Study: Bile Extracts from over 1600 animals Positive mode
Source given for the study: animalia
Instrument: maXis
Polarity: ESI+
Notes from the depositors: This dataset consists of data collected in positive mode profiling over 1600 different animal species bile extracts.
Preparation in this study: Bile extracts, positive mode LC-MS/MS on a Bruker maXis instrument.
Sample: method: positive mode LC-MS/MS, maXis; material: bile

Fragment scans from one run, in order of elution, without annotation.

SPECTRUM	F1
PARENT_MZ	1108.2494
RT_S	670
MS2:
971.2681|100
972.2680|81
973.2670|66
974.2723|39
975.2692|14
973.1406|10
972.1410|9
972.0577|6
974.1350|6
976.2490|5
1108.2412|5
475.1220|4
976.1739|4
1106.2595|4
1106.1989|4
975.1107|4
1106.3124|4
615.1346|4
973.0686|4
1105.3113|4
541.1215|3
118.0810|3
616.1430|3
971.9234|3
401.0865|2
225.0266|2
299.0630|2
971.0066|2
521.1036|2
447.0853|2

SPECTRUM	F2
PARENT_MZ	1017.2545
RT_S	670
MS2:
1017.2630|100
355.0649|73
237.0752|55
356.0697|43
429.0830|33
357.0651|32
359.0295|32
299.0605|29
371.0934|28
373.0917|27
431.0812|25
360.0294|23
238.0771|21
361.0268|19
239.0758|18
301.0572|18
300.0645|17
430.0850|17
285.0051|15
372.0917|13
225.0405|11
358.0651|9
223.0641|9
1015.3074|8
446.1108|8
445.0890|8
167.0468|7
415.0342|7
375.0791|7
504.1021|6
287.0052|6
241.0841|6
416.0349|6
362.0301|6
281.0362|5
447.1107|5

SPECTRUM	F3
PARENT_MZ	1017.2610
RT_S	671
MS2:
1017.2638|100
237.0760|63
355.0670|56
356.0695|42
299.0599|37
359.0265|35
357.0642|30
371.0956|24
238.0772|23
429.0844|21
373.0944|21
431.0847|20
360.0294|19
239.0759|18
430.0844|17
361.0249|15
167.0532|14
223.0606|14
300.0600|14
372.0994|13
301.0603|13
225.0414|10
285.0034|10
445.1117|10
358.0689|7
1015.3135|6
447.1140|6
240.0858|5
374.0917|5
297.0839|5
446.1199|5
241.0866|5
286.0096|5
504.1020|4
303.0228|4
375.0799|4

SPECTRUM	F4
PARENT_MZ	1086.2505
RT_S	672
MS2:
1017.2587|100
1018.2592|91
1019.2646|85
541.1137|80
521.1020|76
1020.2568|51
542.1176|42
522.1074|33
543.1190|27
1021.2568|24
615.1331|22
447.0881|22
467.1025|18
595.1237|18
523.1034|18
596.1202|13
617.1479|12
616.1245|12
468.1043|11
448.0886|10
299.0528|10
449.0809|10
469.0916|9
1082.2445|9
689.1480|8
544.1200|8
597.1241|8
542.0613|7
373.0729|7
132.0938|7
1019.0753|6
596.1624|6
1083.2524|6
1017.0949|6
523.0613|6
135.0021|6

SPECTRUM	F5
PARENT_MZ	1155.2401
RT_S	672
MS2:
1018.2610|100
1017.2592|96
1019.2622|91
1020.2628|58
1021.2478|32
1153.2448|28
1155.2533|25
1022.2359|18
1019.1165|10
1020.0944|8
1018.1014|7
1153.1505|6
1023.2741|6
1020.0345|5
1023.2213|5
1018.0336|4
1151.2051|4
1019.0015|4
1021.1488|4
1153.0728|4
1152.3020|4
1022.1349|3
431.0931|3
355.0883|3
543.1105|3
1021.6418|3
1016.7996|3
522.1143|3
447.0740|2
1024.2726|2
167.0542|2
355.0586|2
811.5734|2
1152.1823|2
1152.1198|2
239.0985|2

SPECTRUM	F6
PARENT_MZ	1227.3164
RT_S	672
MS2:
1227.3077|100
1225.3260|65
226.9500|38
158.9615|23
1019.2435|15
1021.2567|13
1020.2488|12
1022.2391|9
237.0827|8
1018.2676|6
1022.1540|6
1020.1710|6
521.0989|5
1225.1129|5
596.1386|5
149.0542|5
449.0789|5
617.1387|4
523.1261|4
231.9327|4
239.1001|4
543.0833|4
541.1171|4
987.2760|4
300.0309|4
400.9722|4
450.0462|4
1019.1570|4
1224.2686|4
223.0253|4
373.0909|4
447.1044|4

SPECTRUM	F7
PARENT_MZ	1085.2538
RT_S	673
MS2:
1018.2581|100
541.1202|86
1017.2599|85
1019.2560|71
521.1091|65
1020.2642|45
542.1149|35
467.1029|27
522.1001|26
595.1284|25
447.0871|24
615.1359|23
543.1198|21
1021.2692|20
616.1406|16
1081.2469|15
523.0978|15
373.0718|15
541.0506|12
617.1445|12
239.0954|11
468.1026|10
355.0616|9
1083.2094|9
1083.2657|9
544.0933|8
543.0765|8
132.0954|8
469.0997|8
596.1281|8
1022.2691|7
1018.0820|7
1017.0793|7
449.0834|7
1082.2004|7
597.1294|6

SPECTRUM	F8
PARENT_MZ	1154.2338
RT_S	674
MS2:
1018.2609|100
1017.2567|87
1019.2626|73
1020.2510|36
1021.2589|25
1019.1368|18
1151.2587|10
1022.2731|9
1152.3141|9
521.1086|8
1151.1771|7
1019.0757|7
1152.1758|6
1020.1241|6
541.1260|5
1151.3306|5
1022.1971|5
1017.9617|5
1150.3306|5
1018.0599|4
1021.1439|4
541.0928|4
1023.2761|4
1018.9146|4
565.0085|4
1015.2794|3
474.9466|3
1016.7917|3
1019.0045|3

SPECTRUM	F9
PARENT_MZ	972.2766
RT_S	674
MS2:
972.2717|100
357.0665|40
356.0690|30
299.0623|30
359.0235|26
355.0667|23
361.0273|18
285.0021|17
167.0497|15
429.0939|15
373.0970|14
431.0829|14
239.0834|11
430.0909|11
301.0582|10
359.0620|9
432.0873|9
375.0769|9
286.0061|9
223.0616|9
360.0184|9
371.0970|8
417.0383|8
240.0879|8
239.0569|7
374.0770|6
969.2894|6
362.0232|6
300.0685|6
303.0564|6
505.0921|5
225.0506|5
288.0127|5
168.0538|5
447.1208|5
300.0359|5

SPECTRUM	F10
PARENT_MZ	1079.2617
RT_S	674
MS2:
1079.2566|100
1077.2682|79
132.0968|16
1017.2615|15
1077.0967|15
239.0943|15
1076.2379|12
356.0758|11
521.1119|9
167.0498|9
1076.3147|9
226.9473|9
357.0612|9
541.1207|8
373.0757|7
355.0472|7
1076.0397|7
467.0887|6
226.0431|6
359.0283|6
355.0775|6
356.0468|6
1076.4135|6
476.0218|6
300.0630|6
241.0926|6
1075.2911|6
372.0920|5
114.0889|5
447.0833|5
565.0526|5
132.0550|5
224.0629|5
373.0376|5
430.9211|5

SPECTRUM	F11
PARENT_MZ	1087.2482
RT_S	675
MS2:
1018.2626|100
1017.2532|79
521.1007|73
541.1168|68
1019.2596|66
1020.2706|53
615.1453|29
447.0920|29
543.1253|27
522.1080|26
595.1223|25
299.0549|23
542.1245|22
544.1236|22
1021.2565|20
448.0924|19
467.0898|18
373.0654|15
523.0986|14
355.0723|14
596.1264|13
469.0941|12
617.1439|12
151.0131|12
1019.1372|12
468.1012|12
167.0468|10
374.0604|10
598.1156|10
542.0770|9
616.0989|9
617.0864|9
521.0202|9
1022.2602|9
225.0375|9
597.1312|8

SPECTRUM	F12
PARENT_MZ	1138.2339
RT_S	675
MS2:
1138.2421|100
1135.2659|39
1136.2803|35
357.0716|14
1134.2957|13
226.9520|13
241.0853|12
355.0674|12
1135.1963|11
167.0546|11
239.0934|8
299.0490|7
972.2578|7
169.0494|7
300.0626|6
430.0866|6
1133.2839|6
237.0768|6
490.0420|6
1135.0732|6
358.0763|6
431.0913|6
476.0199|5
361.0311|5
223.0602|5
149.0493|5
418.9923|5
227.0372|5
415.0388|5
209.0396|5
226.0351|4
1134.9061|4
241.0367|4
641.0493|4
120.0828|4
221.0727|4

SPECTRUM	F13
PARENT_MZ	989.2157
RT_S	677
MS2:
987.2169|100
989.2212|65
356.0702|18
357.0618|18
371.0974|16
299.0608|15
226.9542|15
358.0663|14
372.1024|14
287.0107|14
224.0649|12
373.0939|12
374.0899|12
355.0734|11
301.0623|11
167.0468|11
375.1026|11
359.0308|11
987.0370|11
300.0588|10
223.0595|9
226.0335|8
283.9110|8
225.0495|7
373.0680|7
363.0186|7
375.0708|7
361.0026|6
298.0869|6
241.0916|6
541.1111|6
429.0916|6
132.1032|5
302.0501|5
986.2807|5
447.1148|5

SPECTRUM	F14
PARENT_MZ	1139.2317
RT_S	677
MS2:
1139.2432|100
1137.2439|88
1135.2917|45
1136.2758|31
1135.2123|21
240.0925|12
169.0473|11
239.1013|10
167.0525|8
356.0827|8
225.0056|7
430.9995|6
209.0370|6
226.9650|6
373.0967|6
446.1146|6
1136.1165|6

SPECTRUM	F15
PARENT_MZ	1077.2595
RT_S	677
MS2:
1077.2621|100
355.0658|28
357.0706|18
239.0919|18
356.0703|15
1075.2786|15
299.0522|14
359.0204|14
361.0307|14
1073.3179|13
167.0507|13
371.1068|12
300.0677|11
132.0971|11
1075.3405|11
226.9520|10
1074.3448|10
429.0784|9
447.0977|9
430.0850|8
419.9639|8
362.0182|7
238.0774|7
428.9773|7
225.0314|7
1005.2443|7
474.9961|6
492.0714|6
493.0029|6
431.0890|6
358.0696|6
596.1339|6
149.0390|6
445.0807|6
223.0581|6
298.0774|6

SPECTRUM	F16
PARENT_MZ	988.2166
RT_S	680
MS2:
988.2180|100
355.0668|45
357.0651|35
356.0691|27
299.0558|23
359.0250|19
301.0607|16
361.0240|14
431.0844|13
371.1018|13
223.0604|13
372.1027|12
373.0900|12
300.0554|12
358.0658|11
430.0868|10
167.0527|10
429.0858|9
360.0291|8
355.0254|8
225.0423|8
432.0817|7
985.2549|6
285.0103|6
375.0786|6
297.0807|6
286.9946|6
374.0896|6
445.1198|5
302.0606|5
373.0520|5
447.1210|4
224.0624|4
239.0860|4
168.0545|4
448.1143|3

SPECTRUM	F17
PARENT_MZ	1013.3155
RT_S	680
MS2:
355.0696|100
299.0591|69
429.0836|54
237.0766|52
359.0332|38
239.0938|36
356.0755|36
373.0785|31
359.0158|29
300.0600|28
225.0388|26
167.0464|23
430.0889|23
371.1043|21
226.9473|21
357.0659|20
223.0623|18
468.1042|17
360.0228|17
297.0778|15
285.0100|14
467.1005|13
372.1017|13
445.1096|11
431.0842|11
238.0847|11
238.0587|11
415.0270|11
301.0579|10
374.0875|10
491.0425|10
503.1003|10
375.0656|9
565.0881|9
385.1004|8
224.0755|7

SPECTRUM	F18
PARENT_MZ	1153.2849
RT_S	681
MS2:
1153.2853|100
1151.2858|87
355.0693|7
357.0647|7
356.0682|7
431.0869|6
373.0963|6
371.1004|5
1151.0900|5
299.0570|5
429.0943|4
430.0849|4
445.1168|4
372.1055|4
359.0283|3
1017.2665|3
1018.2582|3
361.0311|3
223.0609|3
372.0814|3
300.0614|3
224.0603|3
360.0174|3
447.1082|3
285.0147|2
375.0937|2
358.0695|2
362.0266|2
1150.9799|2
429.0471|2
446.1304|2
301.0585|2
374.0783|2
359.0739|2
239.0970|2
1150.3137|2

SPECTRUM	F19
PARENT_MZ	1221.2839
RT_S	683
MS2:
541.1234|100
1153.2899|53
542.1273|52
1152.2919|43
543.1232|37
1151.2938|37
615.1402|35
1154.2917|34
655.1342|32
467.1012|31
656.1302|25
616.1450|24
1155.2804|17
657.1359|15
729.1522|13
285.0335|12
468.1058|12
617.1332|12
469.0944|10
1156.2847|10
581.1115|10
544.1257|10
689.1602|9
211.0179|9
731.1564|9
1175.2810|7
658.1302|6
507.0955|6
618.1443|6
730.1685|6
1174.2723|6
582.1191|5
691.1597|5
1173.2977|5
355.0722|5
690.1580|5

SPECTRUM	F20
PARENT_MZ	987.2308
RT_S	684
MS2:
987.2251|100
355.0660|38
985.2559|35
357.0669|32
299.0589|28
167.0531|24
359.0323|22
356.0687|22
223.0633|20
429.0898|19
225.0443|18
371.0942|17
431.0926|17
297.0909|17
361.0294|16
985.1776|15
300.0559|14
301.0708|12
285.0128|12
360.0311|11
430.0867|11
372.1081|11
372.0850|11
373.0916|10
445.1193|9
224.0578|8
301.0460|8
447.1172|8
374.0716|8
287.0008|7
239.0865|7
358.0552|7
226.9436|6
356.0313|6
286.0058|6
985.0231|6

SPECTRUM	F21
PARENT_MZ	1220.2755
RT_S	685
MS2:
541.1202|100
542.1209|55
1153.2844|50
1152.2878|45
1151.2897|41
615.1370|36
655.1305|36
543.1175|34
467.1019|27
1154.2794|27
617.1448|19
729.1521|19
616.1427|19
656.1308|19
1155.2927|17
657.1265|13
468.0976|12
730.1587|11
544.1205|11
285.0433|9
581.1100|9
689.1639|8
658.1342|8
731.1561|8
690.1646|8
1156.2926|6
582.1153|6
618.1271|5
1175.2687|5
583.1009|5
469.1046|5
691.1501|5
1174.2678|5
1173.2781|4
507.0851|4
1216.2202|3

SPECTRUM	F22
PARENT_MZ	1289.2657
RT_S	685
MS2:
1151.2932|100
1153.2931|93
1152.2942|81
1154.2861|67
1155.2855|34
1156.3070|23
1289.2549|18
1287.2557|15
1156.2526|15
541.1149|13
1154.1285|8
1153.1101|8
542.1276|7
655.0892|6
1157.2852|6
543.1416|6
1154.0450|6
1286.2568|6
616.1031|5
1285.2905|5
1152.6930|5
541.0538|5
1156.1912|5
730.1487|5
657.1383|5
1152.0538|4
1151.0398|4
544.1214|4
1155.1361|4
656.1343|4
468.0976|3
1153.0112|3
433.0839|3
729.1415|3
581.1238|3
614.8889|3

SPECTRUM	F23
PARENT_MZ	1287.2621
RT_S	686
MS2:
1152.2913|100
1151.2825|92
1153.2860|84
1154.2773|54
1155.2902|26
1154.1925|20
1287.2438|18
541.1226|15
1156.2944|12
542.1151|11
1153.0266|9
1285.2571|9
543.1129|9
1151.0771|8
655.1401|8
656.1335|7
1156.0486|6
1153.0826|5
657.1311|5
1153.9980|5
1157.2905|5
1156.2305|5
1152.0188|4
467.1181|4
542.0793|4
615.1356|4
1152.8999|4
677.0970|4
616.1140|4
731.1130|4
434.0989|4
1155.1169|4
730.1441|3
729.1605|3
1173.2433|3
416.0622|3

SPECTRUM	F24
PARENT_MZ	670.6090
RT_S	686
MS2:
670.6132|100
299.0605|5
359.0214|4
306.0079|4
231.0425|4
360.0385|4
668.3196|4

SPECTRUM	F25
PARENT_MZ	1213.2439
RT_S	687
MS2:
1213.2557|100
1211.2507|90
541.1149|38
1151.2953|34
655.1234|19
615.1365|13
1151.1796|12
467.0871|11
240.0937|11
374.0805|10
467.1150|10
1210.2870|10
1210.2096|9
355.0446|9
433.0745|9
1152.2609|8
336.9852|8
373.0769|8
542.1349|8
1211.0792|8
175.0331|7
431.0161|7
819.0080|7
551.0021|7
239.0951|7
1151.0287|7
429.0818|7
583.0560|6
540.9916|6
167.0544|6

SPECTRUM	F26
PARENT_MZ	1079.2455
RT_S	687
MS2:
1079.2307|100
1077.2650|80
226.9442|27
567.0663|19
1076.2651|18
1075.2819|16
419.9261|11
475.0041|10
167.0490|9
373.1042|9
294.9428|9
565.0750|9
1077.0026|8
158.9654|8
639.0879|8
221.0865|8
239.0904|8
167.1185|8

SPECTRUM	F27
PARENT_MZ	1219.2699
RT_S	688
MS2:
541.1166|100
542.1191|47
655.1304|41
1152.2921|37
1151.2878|37
1153.2856|37
543.1168|32
467.0997|28
615.1325|28
616.1398|24
1154.2823|21
468.1069|19
656.1360|15
544.1158|15
581.1090|14
285.0395|13
657.1338|12
729.1395|12
617.1384|12
1216.2157|10
1155.2750|10
689.1695|9
1215.2457|9
1154.1744|8
730.1548|8
1217.2185|8
618.1342|6
1216.2686|6
469.1006|6
1214.2173|6
691.1571|6
541.0149|6
1214.2556|5
507.1002|5
543.0283|5
583.1089|5

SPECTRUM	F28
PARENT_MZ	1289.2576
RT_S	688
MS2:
1153.2892|100
1152.2888|82
1151.2842|76
1154.2770|51
1155.2798|48
1151.1976|28
1287.2831|25
1156.2881|22
1289.2621|21
541.1085|19
1286.2714|12
615.1520|11
1153.1478|11
1157.2963|10
542.1135|10
1151.1013|9
1153.0844|8
581.1041|8
616.1491|7
355.0760|7
1158.2576|7
1285.2413|7
543.1069|7
1154.0281|7
1152.0607|6
1155.1383|6
1287.0356|5
582.1171|5
542.0676|5
1136.0267|5
468.1013|4
1155.0376|4
467.0480|4
509.0793|4

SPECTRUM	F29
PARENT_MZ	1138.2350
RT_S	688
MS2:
1138.2412|100
1136.2794|20
1135.2369|19
1136.2249|11
240.0959|10
356.0537|9
360.0279|9
355.0452|8
1133.2792|8
168.0470|8
430.0873|7
239.0432|7
359.0280|7
1134.2676|7
1135.1729|7
429.0884|6
374.0623|6
1133.1639|5
418.0138|5
419.9764|5
158.9462|5
167.0431|5

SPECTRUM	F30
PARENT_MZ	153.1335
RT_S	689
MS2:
153.1361|100
125.0959|13
124.0917|5

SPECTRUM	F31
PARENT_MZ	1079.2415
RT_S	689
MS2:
1079.2467|100
1077.2389|56
226.9479|23
239.0823|18
1076.2963|11
167.0547|8
355.0724|8
1076.2299|8
476.9978|8
565.0706|8
1015.2766|7
362.9141|7
294.9393|6
355.0324|6
1076.9653|6
240.0921|6
1075.2411|6
442.1141|5
359.0416|5
372.0955|5
357.0781|5
241.1028|5
1075.3270|5
356.0657|5

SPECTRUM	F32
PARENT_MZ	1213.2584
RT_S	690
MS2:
1213.2611|100
1211.2648|74
1211.1416|19
541.1198|17
431.0838|16
1151.2703|15
1211.0530|10
565.0839|10
357.0530|10
359.0282|9
655.1052|8
615.0923|7
581.0922|6
415.0297|6
699.0667|6
417.0318|6
355.0702|5
239.0663|5
358.0711|5
169.0514|5
1151.1622|5
430.0919|5
580.0828|5
691.0928|5

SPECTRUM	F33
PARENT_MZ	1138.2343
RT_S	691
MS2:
1138.2452|100
1136.2648|21
1135.2781|20
1136.3257|15
1134.2615|13
239.0986|9
371.0601|9
359.0467|8
355.0678|8
225.0372|7
300.0401|6
299.0711|5
241.0919|5
1133.2892|5
623.0412|5
1136.1400|5
432.0741|5
493.9861|4
1057.9015|4
358.9952|4

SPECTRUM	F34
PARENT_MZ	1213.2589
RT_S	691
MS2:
1213.2439|100
1211.2504|80
239.0867|11
541.1270|8
1152.2957|7
1211.0963|7
373.0786|7
477.0087|7
1210.2672|7
1151.2167|6
1210.3188|6
355.0654|6
1151.2908|6
1209.2274|6
433.0129|6
294.9378|6
358.0602|5

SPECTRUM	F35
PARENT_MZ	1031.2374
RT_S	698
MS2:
1031.2393|100
355.0603|22
167.0520|21
359.0245|17
239.0945|17
299.0484|14
371.1064|14
240.0915|13
489.0601|13
355.0305|12
223.0612|12
360.0190|12
302.0473|12
356.0730|10
301.0553|10
419.0036|10
415.0431|10
430.0897|9
241.0937|9
372.0976|9
640.0820|9
429.0735|9
357.0750|8
225.0610|8
354.9990|8
490.0546|8
474.9948|8
431.0927|7
550.9871|7
476.9699|7
361.0250|7
225.0444|7
493.0193|7
226.0321|6
284.9965|6
420.9793|6

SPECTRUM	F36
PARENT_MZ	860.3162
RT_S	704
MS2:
299.0594|100
355.0667|83
167.0519|66
359.0246|53
223.0590|48
300.0582|37
239.0903|34
429.0810|32
371.1015|31
415.0352|28
360.0251|26
301.0571|24
225.0361|24
356.0695|23
225.0560|22
361.0201|19
430.0885|19
503.1037|18
344.9701|17
357.0656|17
209.0998|15
224.0642|15
281.0428|14
285.0043|13
297.0880|12
373.0749|12
240.0917|11
445.1071|9
282.0495|9
303.0135|8
372.0839|8
221.0821|8
237.0792|8
147.0619|7
416.0376|7
431.0831|7

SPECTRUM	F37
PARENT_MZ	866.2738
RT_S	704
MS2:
866.2817|100
239.0889|43
301.0603|40
167.0492|39
299.0558|39
300.0594|36
505.1066|28
241.0908|26
359.0298|22
357.0768|20
224.0602|20
299.0302|20
225.0568|19
360.0302|19
355.0536|16
506.1075|15
210.0983|14
417.0334|14
418.0285|14
358.0634|13
431.0900|13
373.0515|13
223.0603|13
356.0775|11
362.0329|11
149.0482|11
356.0460|11
237.0741|11
285.0068|10
371.1117|10
304.0219|10
372.0962|10
360.9852|10
209.0510|9
306.0135|9
361.0326|8

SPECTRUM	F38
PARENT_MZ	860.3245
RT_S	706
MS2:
299.0562|100
355.0636|64
167.0491|46
359.0218|46
223.0612|43
356.0670|29
429.0803|28
300.0548|28
371.0950|25
373.0812|22
225.0455|20
415.0370|19
239.0934|18
357.0675|18
360.0191|17
430.0795|17
237.0757|14
503.1053|13
416.0399|12
224.0584|12
209.0948|12
301.0565|11
285.0082|11
372.0885|10
361.0246|10
445.1246|9
169.0471|9
431.0821|8
281.0413|7
297.0765|7
371.0415|7
446.1179|6
240.0933|6
417.0265|6
284.9716|6
504.1002|6

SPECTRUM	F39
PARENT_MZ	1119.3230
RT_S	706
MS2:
1119.3188|100
355.0545|15
239.0868|15
167.0545|14
299.0645|10
223.0496|6
637.0837|5
474.9794|5
433.0416|4
373.0680|4
986.4683|4
371.0674|4
357.0513|4
221.0806|4
491.0183|4
697.0593|4

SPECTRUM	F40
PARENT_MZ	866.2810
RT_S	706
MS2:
866.2841|100
237.0748|55
238.0770|25
167.0522|23
355.0626|23
357.0638|21
301.0601|19
356.0702|19
299.0563|18
224.0611|17
225.0377|17
225.0642|16
361.0271|16
223.0546|15
169.0468|12
431.0811|12
300.0523|12
226.0428|12
430.0776|11
360.0233|10
227.0358|9
373.0861|9
283.0298|9
239.0919|9
417.0320|9
297.0857|9
415.0316|8
359.0212|8
302.0533|8
151.0388|8
285.0014|8
240.0892|7
371.0941|7
239.0604|7
286.0061|7
358.0660|7
